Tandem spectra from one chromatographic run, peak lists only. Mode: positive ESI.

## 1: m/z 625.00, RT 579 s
#Product m/z	Relative intensity %
494.318	18
493.314	72
428.213	22
427.209	100
410.256	10
361.366	11
360.363	48
319.225	16
302.146	9
301.141	64
285.185	18
279.094	22
268.301	12
201.047	22
149.024	14
98.963	10
91.054	14
84.960	16

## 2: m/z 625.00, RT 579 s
#Product m/z	Relative intensity %
494.318	21
493.314	96
428.213	23
427.209	100
410.255	12
361.365	12
360.362	52
319.225	12
302.145	12
301.141	68
285.185	14
279.093	22
268.301	15
201.047	20
149.023	17
98.962	10
91.055	14
84.960	17

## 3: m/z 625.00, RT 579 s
#Product m/z	Relative intensity %
494.317	24
493.314	100
428.213	20
427.209	95
410.255	10
361.366	11
360.363	45
319.225	10
302.144	9
301.141	59
285.184	13
279.094	16
268.301	13
201.047	17
149.023	15
100.076	8
91.055	11
84.960	14

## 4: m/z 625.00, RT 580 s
#Product m/z	Relative intensity %
537.341	13
494.317	24
493.314	100
432.271	14
428.214	19
427.210	98
410.256	12
361.367	9
360.363	38
319.225	9
301.142	53
285.183	9
279.094	18
268.301	11
201.047	16
149.024	13
91.055	10
84.960	15

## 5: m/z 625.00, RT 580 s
#Product m/z	Relative intensity %
537.341	31
494.318	26
493.314	100
432.771	8
432.270	17
428.213	21
427.210	96
410.256	10
360.363	32
319.224	10
301.141	47
301.076	8
279.093	18
268.300	8
201.047	18
149.023	11
98.962	9
84.960	16

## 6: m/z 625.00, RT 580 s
#Product m/z	Relative intensity %
538.344	19
537.340	72
494.318	20
493.314	89
454.281	14
432.770	9
432.270	24
428.213	22
427.209	100
410.256	11
360.362	25
319.226	14
301.142	48
279.094	28
201.047	27
149.024	12
98.962	12
84.960	19

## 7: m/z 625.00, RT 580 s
#Product m/z	Relative intensity %
538.344	26
537.341	100
515.264	10
494.318	13
493.314	55
454.283	20
432.269	22
428.214	14
427.210	68
360.362	12
319.225	12
301.142	38
279.094	19
201.047	19
149.024	11
100.077	9
98.962	10
84.960	18

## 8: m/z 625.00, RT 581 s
#Product m/z	Relative intensity %
538.343	27
537.340	100
515.262	10
493.314	22
476.295	7
454.784	8
454.282	19
432.268	13
428.213	8
427.210	36
319.225	8
311.296	7
301.141	29
279.095	16
201.046	14
149.024	8
98.961	7
84.960	12

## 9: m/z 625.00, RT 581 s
#Product m/z	Relative intensity %
581.366	12
538.344	27
537.340	100
515.263	11
493.315	9
476.296	10
454.785	8
454.283	18
432.269	11
427.209	23
319.225	9
311.295	6
301.142	27
279.094	13
201.047	13
149.024	9
98.962	6
84.960	12

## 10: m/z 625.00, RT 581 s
#Product m/z	Relative intensity %
582.371	8
581.366	28
538.344	28
537.340	100
515.262	12
476.293	15
454.785	10
454.282	20
432.269	8
427.210	18
319.224	8
311.296	7
301.142	31
279.094	12
201.047	12
149.024	9
133.086	7
84.960	11

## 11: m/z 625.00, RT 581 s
#Product m/z	Relative intensity %
582.371	16
581.367	53
538.343	26
537.340	100
515.262	13
498.309	9
476.797	10
476.295	22
454.784	8
454.282	19
427.209	19
383.204	14
312.363	11
301.142	33
279.094	15
201.047	14
149.024	13
84.960	11

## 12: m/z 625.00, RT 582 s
#Product m/z	Relative intensity %
582.369	29
581.366	100
538.344	23
537.340	89
515.262	15
498.811	9
498.308	17
476.797	13
476.296	29
454.282	17
427.209	30
383.204	38
312.363	21
301.141	37
279.094	17
201.046	17
149.024	13
84.960	14

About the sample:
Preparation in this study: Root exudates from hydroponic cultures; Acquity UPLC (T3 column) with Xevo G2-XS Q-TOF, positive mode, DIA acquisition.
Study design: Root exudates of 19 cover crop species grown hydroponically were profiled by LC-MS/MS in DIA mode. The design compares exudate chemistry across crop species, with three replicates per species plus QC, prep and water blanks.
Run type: pooled QC
Method: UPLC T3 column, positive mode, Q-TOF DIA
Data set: CoverCrop RootExudates LCMS/MS DIA
